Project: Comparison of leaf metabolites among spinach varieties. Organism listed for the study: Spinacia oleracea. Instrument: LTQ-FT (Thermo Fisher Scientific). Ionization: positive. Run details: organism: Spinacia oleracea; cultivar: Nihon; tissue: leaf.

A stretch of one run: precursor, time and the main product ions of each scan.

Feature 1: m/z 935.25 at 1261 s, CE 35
[486.29, 45]
[726.94, 100]
[851.28, 43]
[916.09, 86]
[918.33, 61]

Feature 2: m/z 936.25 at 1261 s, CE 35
[300.31, 8]
[309.23, 15]
[312.23, 9]
[333.22, 24]
[375.17, 15]
[417.39, 20]
[465.03, 5]
[466.14, 38]
[466.86, 34]
[546.87, 21]
[593.68, 3]
[614.17, 4]
[627.94, 16]
[711.96, 17]
[738.23, 8]
[739.28, 5]
[759.97, 23]
[761.40, 38]
[813.62, 16]
[829.58, 14]
[907.22, 100]
[911.39, 7]
[914.00, 18]
[918.35, 5]
[919.51, 13]
[923.71, 64]

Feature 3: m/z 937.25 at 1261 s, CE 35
[310.99, 18]
[333.19, 86]
[374.22, 29]
[453.26, 17]
[465.25, 100]
[466.28, 8]
[479.49, 28]
[516.08, 44]
[643.06, 9]
[745.31, 27]
[801.44, 9]
[893.43, 13]
[919.33, 38]
[920.37, 39]

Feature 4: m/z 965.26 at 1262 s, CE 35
[304.70, 6]
[377.30, 41]
[441.49, 32]
[467.21, 15]
[514.94, 5]
[518.03, 4]
[654.17, 18]
[700.20, 5]
[739.95, 20]
[760.66, 9]
[785.84, 13]
[799.11, 14]
[820.37, 9]
[822.20, 59]
[872.75, 51]
[873.75, 70]
[903.29, 6]
[905.39, 34]
[920.36, 100]
[944.00, 50]
[947.67, 62]

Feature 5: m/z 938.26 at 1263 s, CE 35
[317.34, 25]
[371.30, 24]
[631.01, 100]
[710.42, 52]
[711.77, 11]
[757.68, 37]
[762.00, 67]
[776.01, 32]
[806.25, 31]
[862.35, 89]
[888.48, 61]
[893.90, 51]

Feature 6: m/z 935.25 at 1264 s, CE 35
[413.06, 100]
[613.23, 13]
[692.15, 64]
[917.45, 12]

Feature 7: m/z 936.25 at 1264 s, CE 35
[288.45, 32]
[308.81, 26]
[310.18, 35]
[313.16, 48]
[333.06, 91]
[347.33, 14]
[361.11, 50]
[375.05, 36]
[376.15, 100]
[391.20, 36]
[435.22, 19]
[466.15, 94]
[536.15, 94]
[562.27, 25]
[588.38, 46]
[615.05, 23]
[621.00, 28]
[627.79, 11]
[714.13, 21]
[722.36, 69]
[760.34, 28]
[803.86, 7]
[805.23, 33]
[847.30, 12]
[886.92, 89]
[904.15, 69]
[918.49, 23]

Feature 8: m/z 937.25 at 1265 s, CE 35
[333.44, 46]
[353.24, 10]
[468.62, 15]
[472.85, 29]
[484.92, 17]
[629.18, 41]
[734.01, 31]
[743.07, 22]
[805.37, 100]
[807.49, 16]
[822.30, 9]
[855.71, 15]

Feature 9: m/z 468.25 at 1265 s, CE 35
[235.12, 4]
[253.16, 7]
[270.99, 3]
[288.95, 100]
[449.51, 11]
[450.52, 38]

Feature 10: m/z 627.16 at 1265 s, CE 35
[333.07, 100]
[464.73, 5]
[494.37, 3]
[495.10, 12]
[608.38, 6]

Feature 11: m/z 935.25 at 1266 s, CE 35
[370.05, 24]
[375.08, 22]
[399.03, 40]
[465.14, 26]
[513.13, 100]
[515.96, 24]
[636.59, 29]
[679.02, 22]
[681.25, 12]
[715.50, 18]
[743.62, 30]
[754.55, 34]
[755.39, 58]
[803.41, 30]
[807.36, 15]
[867.48, 41]

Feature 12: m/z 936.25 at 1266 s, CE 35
[543.34, 37]
[579.29, 19]
[622.65, 54]
[628.71, 71]
[664.59, 17]
[683.48, 31]
[773.05, 32]
[773.81, 15]
[825.62, 100]
[839.17, 8]
[900.27, 7]
[904.55, 50]
[908.53, 28]

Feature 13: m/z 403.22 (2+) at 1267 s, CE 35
[214.13, 5]
[296.76, 14]
[332.10, 3]
[380.27, 4]
[394.37, 100]
[447.21, 4]
[592.25, 33]
[593.28, 8]
[650.35, 3]

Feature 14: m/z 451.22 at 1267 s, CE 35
[145.40, 15]
[170.63, 26]
[173.09, 19]
[186.96, 14]
[271.20, 30]
[289.16, 29]
[302.00, 17]
[309.33, 14]
[332.21, 23]
[344.96, 44]
[353.05, 40]
[362.96, 38]
[371.12, 16]
[387.79, 17]
[389.99, 31]
[393.21, 42]
[398.28, 39]
[405.23, 21]
[408.33, 33]
[415.23, 32]
[418.39, 15]
[431.16, 23]
[433.17, 100]
[433.95, 15]
[434.74, 38]
[436.23, 33]
[437.19, 28]
[442.69, 14]

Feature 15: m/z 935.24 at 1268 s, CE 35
[449.43, 100]
[467.39, 19]
[610.24, 17]
[629.07, 23]
[744.27, 22]
[755.44, 36]
[903.63, 57]

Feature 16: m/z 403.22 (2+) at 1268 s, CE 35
[168.23, 3]
[196.22, 3]
[214.20, 7]
[296.82, 15]
[380.35, 3]
[394.35, 100]
[447.33, 5]
[592.23, 34]
[593.23, 8]
[650.32, 3]

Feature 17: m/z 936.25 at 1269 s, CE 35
[434.84, 65]
[495.13, 66]
[562.58, 17]
[594.41, 18]
[598.14, 100]
[611.08, 18]
[631.34, 48]
[844.14, 11]
[849.67, 27]
[904.55, 51]
[921.12, 20]

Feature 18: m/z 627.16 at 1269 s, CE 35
[333.14, 100]
[347.25, 6]
[375.23, 7]
[414.23, 16]
[415.11, 11]
[447.37, 5]
[450.39, 8]
[451.07, 9]
[452.28, 7]
[461.07, 6]
[464.16, 7]
[465.10, 7]
[480.55, 6]
[494.97, 24]
[502.77, 10]
[512.40, 6]
[529.43, 7]
[536.72, 8]
[546.21, 17]
[546.85, 11]
[559.15, 9]
[560.28, 6]
[561.38, 9]
[570.42, 9]
[595.11, 5]
[608.39, 12]
[609.19, 45]
[611.08, 5]

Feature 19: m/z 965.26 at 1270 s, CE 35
[536.64, 53]
[947.46, 100]

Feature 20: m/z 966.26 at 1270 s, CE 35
[317.21, 17]
[378.38, 4]
[488.23, 10]
[786.32, 12]
[804.53, 26]
[833.35, 35]
[880.33, 4]
[890.55, 100]
[916.29, 15]
[948.22, 30]

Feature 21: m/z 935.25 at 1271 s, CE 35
[488.27, 14]
[566.39, 33]
[578.23, 23]
[677.31, 19]
[692.19, 24]
[773.08, 10]
[777.95, 8]
[848.51, 23]
[885.64, 16]
[899.06, 100]
[918.05, 39]

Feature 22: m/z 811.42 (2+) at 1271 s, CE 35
[665.75, 5]
[666.53, 14]
[680.15, 49]
[680.95, 11]
[722.71, 14]
[727.78, 3]
[736.71, 100]
[737.44, 23]
[788.22, 16]
[788.98, 7]
[793.59, 9]
[994.41, 3]
[995.51, 3]
[1065.42, 5]
[1066.46, 6]
[1164.47, 10]
[1165.52, 18]
[1166.66, 3]
[1221.59, 4]
[1222.58, 9]

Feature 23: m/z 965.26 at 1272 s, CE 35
[495.22, 33]
[785.05, 100]
[905.40, 78]
[937.57, 27]

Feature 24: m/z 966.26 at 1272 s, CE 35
[316.57, 45]
[321.42, 18]
[328.14, 34]
[333.22, 36]
[339.37, 59]
[351.50, 15]
[374.84, 59]
[417.21, 37]
[464.98, 18]
[466.09, 80]
[591.44, 34]
[624.47, 30]
[635.21, 100]
[663.59, 14]
[676.81, 65]
[768.23, 32]
[790.51, 36]
[814.34, 16]
[830.35, 24]
[834.21, 15]
[872.55, 14]
[934.44, 70]
[936.20, 44]
[938.53, 19]
[944.21, 31]
[945.70, 42]
[947.63, 16]
[948.38, 66]

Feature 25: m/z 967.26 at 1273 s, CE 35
[334.15, 5]
[447.49, 15]
[467.24, 16]
[519.88, 8]
[523.23, 5]
[557.22, 4]
[592.23, 9]
[662.61, 5]
[787.71, 5]
[805.39, 100]
[907.04, 5]
[930.65, 9]
[935.26, 5]
[949.16, 5]

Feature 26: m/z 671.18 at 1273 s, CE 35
[332.08, 4]
[347.16, 100]
[509.10, 7]

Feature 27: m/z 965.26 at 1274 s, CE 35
[399.49, 20]
[640.33, 12]
[696.95, 63]
[722.54, 97]
[784.86, 17]
[789.00, 100]
[803.20, 50]
[818.84, 33]
[826.32, 18]
[920.90, 24]
[945.20, 38]

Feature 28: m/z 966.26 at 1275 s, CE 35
[448.13, 25]
[635.19, 14]
[658.59, 12]
[675.68, 6]
[774.35, 28]
[783.57, 14]
[784.62, 11]
[789.90, 30]
[813.48, 12]
[890.14, 17]
[892.09, 13]
[934.00, 31]
[935.32, 7]
[939.55, 25]
[950.42, 100]

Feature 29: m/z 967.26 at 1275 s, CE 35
[396.09, 19]
[409.18, 12]
[437.35, 13]
[501.10, 49]
[547.35, 15]
[636.63, 30]
[781.30, 24]
[782.45, 12]
[783.35, 100]
[791.34, 56]
[805.27, 100]
[854.40, 8]
[922.96, 16]
[935.13, 39]
[948.44, 18]
[949.46, 42]

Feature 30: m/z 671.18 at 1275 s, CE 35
[332.08, 4]
[347.10, 100]
[508.94, 6]
